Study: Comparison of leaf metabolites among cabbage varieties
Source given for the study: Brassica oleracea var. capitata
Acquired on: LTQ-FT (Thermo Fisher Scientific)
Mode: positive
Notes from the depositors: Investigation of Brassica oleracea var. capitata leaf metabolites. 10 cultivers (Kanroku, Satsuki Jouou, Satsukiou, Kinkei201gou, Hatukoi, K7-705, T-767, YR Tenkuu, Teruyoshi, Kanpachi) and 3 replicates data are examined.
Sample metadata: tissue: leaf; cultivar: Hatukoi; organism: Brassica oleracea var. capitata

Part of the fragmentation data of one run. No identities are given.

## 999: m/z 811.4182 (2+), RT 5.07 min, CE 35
666.0820 : 11 | 666.9105 : 3 | 679.7709 : 13 | 680.4300 : 45 | 722.7091 : 9 | 723.6581 : 4 | 727.6099 : 4 | 728.4778 : 4 | 736.7067 : 100 | 737.5738 : 31 | 788.3008 : 17 | 788.9297 : 4 | 793.0601 : 4 | 793.9665 : 10 | 802.1563 : 4 | 1065.5520 : 5 | 1066.4659 : 6 | 1164.4729 : 9 | 1165.5369 : 16 | 1166.5914 : 5 | 1221.5791 : 5 | 1222.7407 : 9

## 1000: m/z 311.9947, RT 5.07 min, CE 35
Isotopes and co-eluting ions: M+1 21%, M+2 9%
177.0745 : 7 | 179.0285 : 3 | 182.1028 : 3 | 203.9616 : 22 | 205.0362 : 2 | 206.0954 : 9 | 208.2648 : 2 | 209.1552 : 5 | 210.1612 : 6 | 211.1927 : 6 | 227.0220 : 2 | 242.1063 : 2 | 243.9631 : 2 | 245.2994 : 7 | 246.0350 : 58 | 247.0247 : 17 | 248.0008 : 34 | 249.1806 : 4 | 269.8345 : 59 | 282.0073 : 2 | 283.1555 : 19 | 284.0131 : 100

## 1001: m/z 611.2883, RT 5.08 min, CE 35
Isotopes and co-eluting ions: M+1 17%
195.1678 : 16 | 196.1465 : 6 | 236.2213 : 6 | 237.1999 : 4 | 365.3438 : 7 | 366.2723 : 11 | 367.2793 : 3 | 368.2685 : 6 | 369.2107 : 10 | 397.3173 : 47 | 398.2955 : 99 | 399.2695 : 16 | 436.2889 : 7 | 437.2224 : 15 | 448.3346 : 50 | 449.2870 : 100 | 450.2570 : 16 | 577.6751 : 4 | 578.2972 : 31 | 579.3531 : 7 | 592.2059 : 3 | 593.2229 : 6

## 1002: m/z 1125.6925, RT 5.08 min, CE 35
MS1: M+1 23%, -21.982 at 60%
864.4597 : 2 | 865.5057 : 2 | 899.5767 : 2 | 900.6133 : 1 | 950.6459 : 1 | 995.5608 : 6 | 996.6218 : 8 | 1038.8511 : 2 | 1039.7139 : 3 | 1062.8065 : 1 | 1063.8127 : 1 | 1066.6477 : 70 | 1067.6472 : 100 | 1068.5242 : 1 | 1096.6401 : 2 | 1097.5950 : 4 | 1106.6826 : 16 | 1107.6749 : 26

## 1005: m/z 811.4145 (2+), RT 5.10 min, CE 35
666.1726 : 12 | 666.9186 : 3 | 679.7918 : 20 | 680.4989 : 34 | 722.7355 : 11 | 723.5737 : 3 | 727.9313 : 5 | 736.6574 : 100 | 737.4488 : 22 | 788.2004 : 18 | 789.0378 : 4 | 793.0966 : 5 | 793.9745 : 7 | 801.9258 : 4 | 994.4565 : 3 | 1065.4480 : 5 | 1066.4922 : 5 | 1164.5695 : 15 | 1165.5312 : 11 | 1166.4972 : 4 | 1221.5299 : 4 | 1222.5665 : 7

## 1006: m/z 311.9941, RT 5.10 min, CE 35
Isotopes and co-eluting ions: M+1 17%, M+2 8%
176.9641 : 8 | 179.0732 : 2 | 182.2208 : 2 | 203.9586 : 20 | 206.0633 : 12 | 208.1116 : 2 | 208.9941 : 3 | 210.0998 : 6 | 211.1608 : 6 | 218.1040 : 2 | 227.0507 : 2 | 241.9883 : 3 | 243.9028 : 1 | 246.0090 : 58 | 247.1088 : 10 | 248.1191 : 34 | 249.1653 : 3 | 270.0591 : 44 | 281.9397 : 2 | 284.0279 : 100

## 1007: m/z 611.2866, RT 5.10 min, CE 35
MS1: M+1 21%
195.0163 : 13 | 196.1322 : 7 | 236.1451 : 7 | 237.1738 : 4 | 365.2501 : 4 | 366.2020 : 11 | 367.2269 : 3 | 368.3311 : 6 | 369.2294 : 7 | 397.2280 : 39 | 398.2288 : 89 | 399.3319 : 20 | 435.3321 : 3 | 436.2169 : 6 | 437.1759 : 14 | 448.2324 : 43 | 449.2451 : 100 | 450.2802 : 24 | 578.2736 : 26 | 579.3091 : 8 | 592.2739 : 3 | 593.2078 : 4

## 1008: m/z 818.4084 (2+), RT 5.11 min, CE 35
472.2576 : 8 | 571.3358 : 8 | 665.7575 : 12 | 666.4828 : 6 | 679.9494 : 62 | 687.6878 : 7 | 722.6252 : 8 | 736.2540 : 46 | 736.9398 : 28 | 744.2017 : 13 | 777.9863 : 53 | 786.5659 : 100 | 801.1257 : 19 | 808.2912 : 7 | 994.4463 : 8 | 995.5438 : 6 | 1065.5844 : 24 | 1164.4691 : 39 | 1165.6107 : 15 | 1221.5289 : 16 | 1222.5562 : 11 | 1358.6614 : 7

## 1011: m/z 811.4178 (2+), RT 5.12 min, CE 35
308.3060 : 3 | 666.0991 : 14 | 680.0932 : 49 | 680.8925 : 7 | 722.6213 : 12 | 727.7338 : 4 | 736.5563 : 100 | 737.4403 : 15 | 788.1304 : 18 | 788.9608 : 4 | 792.7453 : 3 | 793.3951 : 5 | 794.0526 : 4 | 801.7377 : 5 | 994.4704 : 4 | 1065.5220 : 7 | 1066.5146 : 4 | 1164.5388 : 16 | 1165.5212 : 10 | 1166.5317 : 3 | 1221.5610 : 7 | 1222.6128 : 4

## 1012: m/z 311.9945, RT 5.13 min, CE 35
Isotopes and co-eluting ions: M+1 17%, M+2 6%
177.0741 : 6 | 179.1297 : 3 | 182.1616 : 2 | 203.2398 : 3 | 204.0207 : 20 | 205.1576 : 3 | 205.9662 : 8 | 208.1293 : 2 | 209.1795 : 3 | 210.0856 : 6 | 211.1905 : 5 | 226.9516 : 2 | 242.1092 : 3 | 245.1635 : 5 | 246.0688 : 55 | 247.1053 : 17 | 248.0458 : 33 | 249.0782 : 4 | 269.1929 : 6 | 269.9450 : 53 | 283.1097 : 15 | 283.9686 : 100

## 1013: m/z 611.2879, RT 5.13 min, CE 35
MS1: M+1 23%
195.1070 : 13 | 196.2021 : 6 | 236.0966 : 6 | 237.1512 : 4 | 349.3381 : 3 | 365.2901 : 6 | 366.2407 : 12 | 367.1976 : 3 | 368.2444 : 5 | 369.2256 : 10 | 397.3305 : 45 | 398.3005 : 92 | 399.3574 : 16 | 436.1879 : 9 | 437.1622 : 13 | 438.2443 : 3 | 448.2347 : 40 | 449.2426 : 100 | 450.2905 : 21 | 578.2476 : 31 | 579.2784 : 8 | 593.2726 : 4

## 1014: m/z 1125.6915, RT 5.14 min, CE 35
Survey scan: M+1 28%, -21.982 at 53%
864.5554 : 2 | 865.6013 : 1 | 899.5500 : 1 | 995.6549 : 7 | 996.7148 : 5 | 1038.7048 : 3 | 1039.6077 : 3 | 1062.6610 : 2 | 1063.6096 : 1 | 1066.5409 : 100 | 1067.6052 : 81 | 1096.6664 : 3 | 1097.7323 : 3 | 1106.6686 : 22 | 1107.6326 : 20

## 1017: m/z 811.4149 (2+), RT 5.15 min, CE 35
308.2260 : 3 | 666.3041 : 18 | 679.7731 : 8 | 680.4412 : 50 | 722.7526 : 14 | 727.9626 : 8 | 736.4284 : 26 | 737.0345 : 100 | 737.9976 : 8 | 788.5720 : 21 | 793.7089 : 10 | 801.9464 : 5 | 994.3696 : 5 | 995.4660 : 5 | 1065.4451 : 5 | 1066.3983 : 8 | 1164.5366 : 7 | 1165.5354 : 18 | 1166.5454 : 5 | 1221.4747 : 4 | 1222.4941 : 9 | 1223.6262 : 5

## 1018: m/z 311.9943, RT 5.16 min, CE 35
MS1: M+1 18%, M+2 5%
177.1029 : 5 | 179.0779 : 3 | 182.1514 : 2 | 203.9695 : 18 | 204.9984 : 2 | 206.0676 : 9 | 208.1778 : 3 | 209.2037 : 3 | 210.1138 : 4 | 211.1930 : 6 | 217.9833 : 1 | 227.0528 : 2 | 242.0702 : 2 | 244.1564 : 1 | 245.2377 : 5 | 246.0520 : 56 | 247.0980 : 13 | 248.0439 : 30 | 249.0358 : 3 | 267.9227 : 1 | 269.8482 : 53 | 283.9027 : 100

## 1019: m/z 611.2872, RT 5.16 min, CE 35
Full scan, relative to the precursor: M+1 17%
174.1105 : 3 | 195.0678 : 14 | 196.0833 : 6 | 236.2374 : 5 | 237.1456 : 5 | 365.2560 : 5 | 366.1923 : 11 | 367.1951 : 3 | 368.2021 : 6 | 369.1923 : 9 | 397.2552 : 40 | 398.2899 : 89 | 399.3087 : 16 | 436.2346 : 7 | 437.1830 : 13 | 448.2632 : 39 | 449.2188 : 100 | 450.2069 : 19 | 578.2324 : 30 | 579.2851 : 7 | 592.2081 : 3 | 593.2402 : 6

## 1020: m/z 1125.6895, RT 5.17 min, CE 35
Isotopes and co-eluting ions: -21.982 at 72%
864.5728 : 2 | 865.5461 : 1 | 899.6674 : 2 | 949.5535 : 1 | 995.5681 : 6 | 996.5844 : 6 | 1038.5564 : 4 | 1039.6504 : 3 | 1062.5911 : 1 | 1063.6802 : 1 | 1066.5955 : 100 | 1067.6190 : 72 | 1096.6482 : 3 | 1097.6401 : 3 | 1106.6448 : 22 | 1107.6475 : 19

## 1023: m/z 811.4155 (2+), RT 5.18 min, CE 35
666.1309 : 20 | 679.8293 : 35 | 680.5051 : 50 | 722.6912 : 20 | 723.5104 : 4 | 727.7538 : 5 | 728.6059 : 4 | 736.3032 : 70 | 737.0178 : 100 | 788.1414 : 24 | 788.9505 : 6 | 793.2173 : 14 | 794.0587 : 6 | 801.7557 : 7 | 994.5012 : 5 | 1065.4507 : 10 | 1066.4592 : 8 | 1164.5238 : 20 | 1165.5132 : 18 | 1166.5054 : 4 | 1221.6472 : 9 | 1222.6283 : 7

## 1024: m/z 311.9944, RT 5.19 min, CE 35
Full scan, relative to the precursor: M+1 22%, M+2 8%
177.0426 : 6 | 179.0685 : 3 | 182.0510 : 2 | 204.0964 : 18 | 205.0840 : 1 | 205.9930 : 9 | 208.1774 : 2 | 209.0385 : 2 | 210.0349 : 5 | 211.0871 : 6 | 227.0110 : 1 | 241.9373 : 1 | 245.0938 : 2 | 246.0720 : 56 | 247.1071 : 10 | 248.0418 : 28 | 249.1367 : 3 | 268.9312 : 4 | 269.9286 : 56 | 282.1489 : 1 | 283.0642 : 6 | 283.9507 : 100

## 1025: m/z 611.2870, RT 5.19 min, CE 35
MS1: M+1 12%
195.1066 : 13 | 196.1308 : 6 | 236.2593 : 6 | 237.2207 : 4 | 365.3506 : 6 | 366.2208 : 9 | 367.2631 : 4 | 368.1743 : 5 | 369.1628 : 9 | 370.2725 : 3 | 397.2657 : 42 | 398.2628 : 83 | 399.2666 : 32 | 436.2422 : 6 | 437.2361 : 13 | 438.2714 : 4 | 448.2286 : 39 | 449.2631 : 100 | 450.2408 : 34 | 578.3448 : 25 | 579.3703 : 12 | 593.2663 : 4

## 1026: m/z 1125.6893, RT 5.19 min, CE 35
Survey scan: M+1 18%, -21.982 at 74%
863.6389 : 1 | 864.5081 : 2 | 865.4724 : 1 | 899.5774 : 1 | 950.5902 : 1 | 995.6582 : 7 | 996.6428 : 5 | 1038.6768 : 3 | 1039.6591 : 3 | 1062.7388 : 2 | 1063.8260 : 1 | 1065.9589 : 14 | 1066.6782 : 100 | 1067.6069 : 75 | 1068.5063 : 1 | 1096.6444 : 4 | 1097.6075 : 3 | 1106.5830 : 23 | 1107.6145 : 21

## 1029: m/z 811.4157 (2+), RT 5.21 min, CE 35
666.1600 : 8 | 666.8543 : 4 | 679.8221 : 17 | 680.4334 : 46 | 681.4173 : 4 | 722.7747 : 16 | 723.5436 : 5 | 727.5480 : 3 | 736.7043 : 100 | 737.4605 : 33 | 788.4362 : 21 | 793.2704 : 8 | 794.0777 : 9 | 801.6426 : 4 | 994.5559 : 4 | 1065.5339 : 6 | 1066.5038 : 7 | 1164.4883 : 10 | 1165.5796 : 18 | 1166.6638 : 4 | 1221.6442 : 4 | 1222.5361 : 5

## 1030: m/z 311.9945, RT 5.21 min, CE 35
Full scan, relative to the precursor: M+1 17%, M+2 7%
177.0953 : 6 | 179.1000 : 3 | 182.1220 : 1 | 203.9515 : 20 | 205.9751 : 11 | 208.2127 : 2 | 209.0587 : 2 | 210.0723 : 5 | 211.1802 : 5 | 226.9045 : 2 | 241.9764 : 2 | 246.0118 : 55 | 247.0453 : 12 | 248.0408 : 27 | 249.0742 : 4 | 269.8754 : 48 | 283.9437 : 100

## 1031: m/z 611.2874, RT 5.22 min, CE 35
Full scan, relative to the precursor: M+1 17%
195.0693 : 11 | 196.1531 : 8 | 236.1287 : 4 | 237.2191 : 5 | 365.2412 : 7 | 366.2565 : 12 | 367.3863 : 5 | 368.2514 : 5 | 369.2191 : 9 | 397.2675 : 43 | 398.2413 : 92 | 399.3241 : 26 | 436.1302 : 6 | 437.1611 : 13 | 438.1939 : 4 | 448.2565 : 39 | 449.2391 : 100 | 450.2914 : 33 | 578.2440 : 29 | 579.2720 : 11 | 592.2482 : 3 | 593.2377 : 4

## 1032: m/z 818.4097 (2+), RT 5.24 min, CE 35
472.2601 : 5 | 665.9550 : 16 | 679.9976 : 47 | 687.9937 : 5 | 722.3005 : 6 | 722.9288 : 6 | 727.7100 : 5 | 736.3392 : 51 | 736.9828 : 20 | 744.1485 : 16 | 777.8043 : 33 | 778.4314 : 16 | 786.5724 : 100 | 800.8091 : 13 | 801.5259 : 13 | 808.3560 : 7 | 994.3898 : 9 | 1065.5620 : 10 | 1164.4729 : 34 | 1165.6431 : 13 | 1221.5581 : 14 | 1358.6249 : 6

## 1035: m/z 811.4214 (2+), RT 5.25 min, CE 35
308.1990 : 3 | 666.0783 : 13 | 680.0919 : 48 | 680.9498 : 7 | 722.7397 : 10 | 723.5408 : 2 | 727.7018 : 4 | 736.6254 : 100 | 737.4469 : 18 | 787.8879 : 9 | 788.5275 : 12 | 793.1736 : 7 | 793.9760 : 5 | 801.7644 : 5 | 994.3384 : 3 | 1065.4613 : 6 | 1066.5420 : 5 | 1164.5325 : 15 | 1165.6077 : 11 | 1166.5964 : 3 | 1221.6187 : 6 | 1222.5673 : 6

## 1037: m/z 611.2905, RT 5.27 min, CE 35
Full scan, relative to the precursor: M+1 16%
195.1011 : 14 | 196.1081 : 6 | 236.0929 : 5 | 237.1276 : 3 | 365.2028 : 6 | 366.2131 : 10 | 367.3201 : 5 | 368.3705 : 6 | 369.2616 : 9 | 397.2730 : 42 | 398.2895 : 90 | 399.3630 : 20 | 435.3441 : 3 | 436.2363 : 7 | 437.1753 : 14 | 438.2476 : 3 | 448.2162 : 42 | 449.2678 : 100 | 450.2417 : 20 | 578.2534 : 30 | 579.2792 : 10 | 593.2712 : 4

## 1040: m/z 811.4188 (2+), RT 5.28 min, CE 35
665.8561 : 6 | 666.4873 : 7 | 680.0562 : 47 | 680.9088 : 10 | 722.6496 : 12 | 727.6330 : 4 | 736.5812 : 100 | 737.4493 : 17 | 788.1482 : 17 | 789.0433 : 3 | 793.1957 : 7 | 794.0317 : 3 | 801.7672 : 6 | 994.4214 : 3 | 995.4376 : 3 | 1065.4980 : 7 | 1066.4778 : 4 | 1164.5159 : 15 | 1165.5098 : 8 | 1166.5187 : 4 | 1221.5806 : 7 | 1222.6134 : 4

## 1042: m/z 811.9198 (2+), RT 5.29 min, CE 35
666.6717 : 16 | 680.0889 : 42 | 680.9124 : 58 | 723.2800 : 26 | 728.1707 : 5 | 736.8088 : 71 | 737.5356 : 100 | 738.3458 : 5 | 788.7586 : 18 | 789.4489 : 8 | 793.9796 : 10 | 801.9901 : 4 | 802.8731 : 7 | 995.7483 : 4 | 1066.4756 : 8 | 1067.4480 : 8 | 1164.5559 : 6 | 1165.5879 : 12 | 1166.5442 : 20 | 1167.6129 : 5 | 1222.4976 : 8 | 1223.5554 : 5

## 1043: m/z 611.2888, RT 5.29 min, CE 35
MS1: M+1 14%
195.1091 : 14 | 196.1576 : 5 | 236.1917 : 5 | 237.1954 : 3 | 365.3434 : 6 | 366.2858 : 11 | 367.2840 : 3 | 368.3076 : 5 | 369.2202 : 10 | 397.3061 : 38 | 398.2779 : 89 | 399.2847 : 15 | 435.1711 : 3 | 436.1526 : 7 | 437.1697 : 14 | 438.2620 : 3 | 448.2090 : 41 | 449.2692 : 100 | 450.2389 : 15 | 578.2654 : 30 | 579.3433 : 8 | 593.2188 : 4

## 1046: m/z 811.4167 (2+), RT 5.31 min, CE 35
308.3095 : 2 | 666.1423 : 12 | 679.8359 : 24 | 680.4959 : 29 | 722.6555 : 13 | 723.4754 : 2 | 727.7236 : 4 | 736.6125 : 100 | 737.4344 : 11 | 788.1212 : 19 | 789.0325 : 4 | 792.7634 : 3 | 793.5890 : 7 | 801.6728 : 4 | 994.4146 : 3 | 1065.4744 : 6 | 1066.5077 : 4 | 1164.5618 : 15 | 1165.5405 : 11 | 1166.5018 : 3 | 1221.5516 : 6 | 1222.6375 : 4
